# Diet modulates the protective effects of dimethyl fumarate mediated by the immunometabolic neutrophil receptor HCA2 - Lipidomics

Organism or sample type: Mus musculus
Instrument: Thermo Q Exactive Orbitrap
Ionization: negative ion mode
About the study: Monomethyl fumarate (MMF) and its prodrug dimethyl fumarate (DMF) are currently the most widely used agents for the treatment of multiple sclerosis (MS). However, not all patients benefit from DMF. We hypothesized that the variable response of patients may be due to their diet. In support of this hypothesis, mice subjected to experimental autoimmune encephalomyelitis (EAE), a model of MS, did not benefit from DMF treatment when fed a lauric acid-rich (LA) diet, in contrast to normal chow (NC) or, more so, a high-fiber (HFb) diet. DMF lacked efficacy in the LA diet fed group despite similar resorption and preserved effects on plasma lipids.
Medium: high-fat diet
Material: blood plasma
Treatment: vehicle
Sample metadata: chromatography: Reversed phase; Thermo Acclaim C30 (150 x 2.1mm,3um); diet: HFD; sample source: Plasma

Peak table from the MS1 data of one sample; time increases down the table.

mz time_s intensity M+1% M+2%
2457.657 530 2.1e6 140 -
816.532 530 1.8e6 50 29
767.486 530 1.7e6 43 -
1622.134 530 1.2e6 105 55
740.547 534 3.6e7 44 -
1634.135 534 2.1e7 106 54
2417.695 534 5.6e6 53 -
739.541 534 2.5e6 - -
772.514 534 2.3e6 48 -
852.576 538 2.1e8 52 15
792.556 538 1.8e7 50 12
1660.151 538 7.4e6 - -
698.557 538 5.0e6 41 -
920.563 538 3.8e6 49 -
1703.127 538 2.4e6 - -
2443.709 538 2.4e6 - -
788.523 538 2.1e6 44 -
866.590 538 2.0e6 58 -
896.602 538 1.1e6 - -
1611.134 541 2.2e7 - -
1584.120 541 1.6e7 99 -
2367.686 541 5.1e6 138 98
849.612 541 4.0e6 - -
2341.672 541 3.9e6 128 -
2436.674 541 8.4e5 - -
802.561 544 8.7e8 47 13
1560.121 544 1.3e8 94 49
742.539 544 1.2e8 46 11
2317.672 544 2.2e7 146 102
816.576 544 8.3e6 52 15
846.586 544 3.8e6 50 18
743.488 544 2.0e6 36 -
1574.136 544 1.7e6 98 -
257.637 544 1.3e6 - -
257.748 544 8.9e5 - -
257.525 544 8.6e5 - -
870.548 547 7.6e6 49 13
798.530 547 5.5e6 50 -
804.520 547 4.9e6 62 -
1628.105 547 4.6e6 95 41
749.581 547 1.7e6 59 -
2385.659 547 1.5e6 190 -
792.529 547 1.2e6 - -
561.489 547 9.7e5 - -
2343.685 550 6.1e6 125 91
909.550 550 3.5e6 - -
738.509 554 3.5e7 46 13
1586.135 554 2.2e7 94 50
822.529 554 8.5e6 52 15
2370.706 554 3.9e6 68 38
880.598 554 1.3e6 - -
1496.069 554 1.2e6 83 -
806.496 554 1.1e6 33 -
828.577 558 1.8e8 51 15
768.556 558 2.1e7 47 12
1612.145 558 1.1e7 77 37
1654.125 558 2.6e6 97 53
1522.084 558 1.3e6 90 49
2395.713 558 1.3e6 112 69
872.602 558 1.1e6 47 -
554.516 558 1.1e6 43 -
843.595 558 1.0e6 - -
2437.688 558 9.0e5 135 89
807.537 558 8.6e5 25 -
896.564 562 5.3e6 55 18
1680.139 562 1.9e6 93 48
864.576 562 1.8e6 - -
835.534 562 1.6e6 54 16
1548.099 562 1.2e6 - -
848.545 562 8.8e5 46 -
764.524 565 2.0e7 45 -
780.520 565 5.0e6 43 -
832.511 565 1.5e6 - -
761.583 565 1.5e6 43 -
964.551 565 1.3e6 47 -
938.537 565 1.0e6 55 -
841.580 568 2.8e6 - -
865.590 568 2.4e6 - -
1555.163 568 2.0e6 90 -
797.605 571 1.2e8 46 12
737.584 571 1.8e7 41 9
714.509 571 9.5e6 41 10
1605.180 571 7.4e6 98 62
920.564 571 3.9e6 53 -
1550.208 571 3.0e6 82 -
866.593 571 2.6e6 39 -
1581.180 571 2.3e6 75 41
806.533 571 1.6e6 - -
861.551 571 1.5e6 53 -
811.619 571 1.1e6 55 -
1673.163 571 9.9e5 128 75
852.577 574 1.7e8 53 19
1693.126 574 1.6e7 104 64
792.555 574 1.5e7 49 16
1638.154 574 1.1e7 87 42
796.599 574 7.3e6 - -
1660.153 574 4.7e6 116 67
1636.151 574 2.6e6 127 -
2445.719 574 2.2e6 134 90
836.582 574 1.8e6 44 -
2500.694 574 1.5e6 155 -
736.577 574 1.3e6 - -
1706.144 574 1.1e6 95 44
2524.695 574 1.0e6 160 -
885.551 578 4.6e8 53 16
1772.104 578 1.6e7 105 56
953.538 578 8.3e6 53 16
1669.126 578 5.2e6 96 49
2579.663 578 2.2e6 116 -
1794.087 578 2.2e6 102 63
790.563 578 1.8e6 46 -
1761.113 578 1.5e6 104 78
1643.109 578 1.1e6 113 75
746.514 582 8.7e6 48 -
740.524 582 8.4e6 49 -
1719.142 582 2.2e6 100 52
1686.165 582 9.7e5 121 71
1021.523 582 9.0e5 61 -
862.595 582 8.7e5 58 -
878.593 586 2.8e7 55 16
810.566 586 1.1e7 49 -
818.574 586 2.1e6 50 14
750.545 586 1.5e6 48 14
946.579 586 1.4e6 49 17
756.519 586 9.9e5 43 -
772.530 588 1.8e6 54 -
861.551 592 4.6e7 50 15
840.577 592 1.9e7 51 15
851.630 592 1.7e7 51 15
929.539 592 3.0e6 50 16
791.608 592 2.4e6 49 14
780.556 592 1.9e6 50 -
919.617 595 1.6e6 58 18
908.564 595 1.2e6 54 -
810.530 595 1.1e6 49 -
997.525 595 9.1e5 51 -
709.553 599 6.9e6 40 10
832.513 599 1.4e6 48 14
777.540 599 9.4e5 - -
764.525 602 1.0e7 49 14
904.609 602 1.3e6 57 -
848.546 602 8.5e5 53 -
786.567 605 3.8e6 47 -
816.577 608 2.7e7 50 13
812.583 608 2.4e7 50 13
756.556 608 3.1e6 45 13
752.561 608 3.0e6 46 13
790.540 608 2.8e6 50 -
884.564 608 1.9e6 - -
880.569 608 1.5e6 55 18
806.535 608 1.3e6 54 -
854.592 611 3.2e7 52 16
838.597 611 2.1e7 52 14
722.514 611 2.0e7 45 11
922.580 611 2.7e6 52 16
794.571 611 2.6e6 46 -
790.502 611 1.9e6 49 -
906.584 611 1.7e6 46 -
990.567 611 1.0e6 54 20
779.581 611 8.8e5 - -
473.400 615 2.8e7 34 6
519.406 615 2.7e6 33 -
748.529 619 4.5e6 45 -
878.593 622 1.1e8 55 19
946.580 622 7.0e6 56 20
819.575 622 4.0e6 29 -
1712.184 622 3.6e6 111 -
1014.567 622 2.2e6 64 23
773.535 622 1.3e6 60 25
1609.191 622 1.3e6 90 58
877.646 622 1.2e6 - -
843.591 622 1.2e6 47 16
849.632 622 9.6e5 - -
892.609 622 9.6e5 65 -
802.620 622 9.3e5 - -
778.562 626 5.7e7 47 12
775.598 626 1.7e7 47 12
718.540 626 9.5e6 44 10
788.582 626 5.8e6 50 12
887.565 626 5.2e6 53 15
715.576 626 4.8e6 40 10
582.511 626 2.7e6 37 -
911.566 626 2.5e6 55 16
1612.149 626 2.5e6 102 -
846.548 626 2.2e6 44 -
1681.144 626 1.1e6 - -
864.613 626 1.0e6 - -
1512.118 626 1.0e6 - -
728.560 626 1.0e6 38 -
536.505 626 1.0e6 38 -
824.545 630 1.2e7 52 -
1638.166 630 2.7e6 97 -
1452.857 630 2.2e6 75 35
1606.122 630 1.3e6 88 -
815.600 630 1.2e6 - -
836.582 630 1.2e6 51 -
1538.136 633 3.9e6 94 48
698.514 633 2.8e6 48 -
866.591 633 2.1e6 55 -
804.578 637 3.3e8 48 13
744.556 637 4.6e7 45 11
1564.152 637 3.0e7 90 48
872.564 637 9.9e6 50 14
1632.139 637 5.3e6 105 51
2323.721 637 4.4e6 154 -
1426.842 637 3.1e6 70 36
818.594 637 2.9e6 - -
2391.706 637 1.9e6 138 108
848.603 637 1.5e6 52 15
724.530 637 1.4e6 47 -
940.552 637 1.4e6 - -
766.541 637 1.3e6 41 -
1590.167 641 4.7e6 95 46
899.566 641 1.7e6 - -
898.580 641 1.2e6 - -
1658.156 641 1.2e6 104 69
2349.736 641 9.9e5 133 -
1614.167 644 1.7e7 96 53
832.599 644 6.8e6 - -
1478.872 644 4.3e6 84 41
827.628 644 1.7e6 51 -
1682.154 644 1.7e6 135 68
2374.738 644 1.6e6 79 -
2492.742 644 1.4e6 77 -
880.607 648 7.2e6 57 22
2425.756 648 3.6e6 67 -
854.662 648 3.4e6 52 -
838.597 648 2.2e6 - -
2449.768 648 1.9e6 171 -
1690.198 648 1.8e6 101 55
854.593 651 8.2e8 52 16
1664.185 651 1.1e8 105 57
794.571 651 7.9e7 50 13
2473.764 651 1.7e7 153 -
868.607 651 8.4e6 54 16
800.546 651 4.4e6 57 -
898.618 651 3.5e6 59 18
790.541 651 2.6e6 49 19
844.565 651 1.8e6 67 41
1678.201 651 1.4e6 116 61
795.517 651 1.1e6 35 -
801.610 651 1.1e6 44 -
274.981 651 9.8e5 - -
922.580 654 1.3e7 51 17
1732.171 654 6.1e6 111 58
2541.751 654 2.1e6 158 -
864.612 654 1.4e6 58 -
833.555 657 1.3e6 31 -
748.530 660 4.9e6 46 -
1452.857 660 2.2e6 77 -
726.591 660 9.9e5 - -
1640.183 663 2.0e7 105 67
853.645 663 2.9e6 - -
1708.173 663 1.9e6 97 58
2494.755 663 1.4e6 68 47
2425.764 666 4.6e6 157 -
900.587 666 2.1e6 23 -
887.565 666 1.5e6 55 -
716.523 666 1.5e6 46 -
1590.169 666 1.0e6 95 50
830.594 668 8.7e8 50 15
1616.184 668 1.3e8 98 51
770.571 668 1.0e8 47 13
2401.766 668 2.4e7 144 -
844.607 668 8.9e6 50 14
874.617 668 3.5e6 57 18
820.563 668 2.2e6 52 44
1630.200 668 1.6e6 96 56
266.981 668 1.3e6 - -
774.545 668 1.2e6 51 -
267.092 668 1.0e6 - -
266.869 668 8.9e5 66 -
1684.172 670 6.9e6 100 61
771.518 670 1.4e6 43 -
976.526 670 1.2e6 41 32
898.580 673 1.3e7 50 -
2469.752 673 2.6e6 141 105
742.539 673 1.9e6 37 -
850.562 676 1.0e6 51 -
766.541 679 4.9e7 48 13
1552.132 679 6.0e6 98 49
2337.712 679 1.0e6 156 -
834.527 682 2.4e6 56 14
1752.158 682 1.7e6 111 54
834.566 682 1.5e6 51 18
1620.112 682 1.2e6 110 64
863.565 684 2.4e6 52 18
1466.873 684 1.5e6 87 33
808.552 688 5.4e6 51 14
966.567 688 3.2e6 51 17
1034.556 688 1.6e6 54 19
471.385 691 1.4e6 34 -
1498.900 691 1.1e6 89 40
1102.543 691 8.6e5 54 19
840.613 695 4.0e6 54 14
762.567 695 9.4e5 40 -
866.629 698 2.6e6 54 -
810.528 698 2.2e6 48 -
1440.858 698 1.6e6 77 39
868.607 698 1.6e6 51 -
879.662 698 1.3e6 - -
1734.188 698 9.7e5 113 -
880.609 701 1.4e8 55 17
742.540 701 2.7e7 47 12
820.587 701 1.0e7 50 16
948.596 701 9.6e6 55 19
1716.215 701 6.3e6 111 65
750.545 701 2.6e6 48 -
1784.202 701 2.4e6 108 62
1666.200 701 2.0e6 105 79
1578.146 701 2.0e6 100 56
906.623 701 1.5e6 58 -
894.623 701 1.5e6 60 14
788.582 701 1.0e6 45 -
856.609 704 5.5e7 52 15
1692.216 704 4.7e6 105 57
796.587 704 4.3e6 49 16
818.593 704 3.4e6 51 -
1760.202 704 1.8e6 106 65
864.614 704 1.1e6 54 -
1852.189 704 8.9e5 124 72
924.596 708 3.9e6 51 15
1016.584 708 2.3e6 64 21
774.546 711 1.3e7 50 16
992.584 711 1.4e6 55 20
784.552 711 1.4e6 45 -
842.534 711 1.2e6 53 -
1084.571 711 9.8e5 57 -
838.599 715 2.9e6 50 -
810.567 715 1.9e6 51 15
764.583 718 4.0e6 47 13
790.599 721 1.1e7 48 13
730.578 721 1.5e6 46 14
868.610 724 7.7e6 53 17
936.598 724 9.9e5 64 24
752.563 724 8.6e5 51 -
792.558 730 4.3e6 52 15
700.532 733 9.8e5 44 -
768.558 733 8.8e5 45 -
776.563 736 6.7e6 51 15
844.552 736 1.3e6 46 14
834.569 742 1.2e6 52 -
1480.892 746 3.8e7 85 39
750.547 746 3.0e7 48 13
882.626 746 2.2e7 53 16
844.610 746 1.4e7 52 14
840.615 746 7.2e6 54 15
818.534 746 4.0e6 51 15
1548.879 746 3.2e6 87 38
950.613 746 2.2e6 54 19
802.563 746 1.4e6 47 -
912.598 746 1.3e6 54 15
1481.393 746 1.3e6 59 -
822.604 746 1.2e6 55 13
784.588 746 1.1e6 51 9
886.521 746 1.0e6 52 16
1018.601 748 9.7e5 52 21
829.647 758 4.4e6 52 14
1454.877 760 3.8e7 83 38
1522.863 760 3.8e6 89 41
1455.378 760 1.5e6 - -
1590.850 760 1.2e6 84 39
1489.372 760 9.8e5 - -
564.537 760 9.7e5 - -
806.594 763 2.3e7 49 13
746.572 763 2.7e6 50 13
874.581 763 2.0e6 53 16
610.543 763 1.6e6 44 -
942.569 763 9.4e5 47 -
836.582 763 8.8e5 50 -
803.631 767 4.3e6 50 13
816.615 767 2.8e6 52 13
743.608 767 9.0e5 46 -
752.561 771 9.5e6 48 13
726.546 771 5.5e6 50 12
794.572 771 1.1e6 50 -
820.550 771 9.9e5 51 -
1594.198 771 9.9e5 106 63
832.609 773 1.1e8 50 14
772.587 773 1.1e7 46 12
900.596 773 8.5e6 52 15
1620.215 773 4.5e6 95 53
846.623 773 1.1e6 53 19
894.623 773 8.8e5 61 18
855.661 777 3.8e7 55 17
795.639 777 4.4e6 52 14
923.649 777 4.3e6 59 16
1643.270 777 2.9e6 97 53
968.584 777 2.9e6 55 17
1688.203 777 2.2e6 102 56
1711.257 777 1.5e6 104 56
1756.190 777 1.2e6 107 59
971.663 777 1.0e6 67 28
1779.244 777 9.1e5 110 57
991.636 780 1.4e6 56 18
1036.572 784 1.6e6 53 19
1104.558 784 1.0e6 54 17
908.641 787 1.0e6 56 16
1480.892 790 1.6e6 85 61
826.645 790 8.8e5 55 18
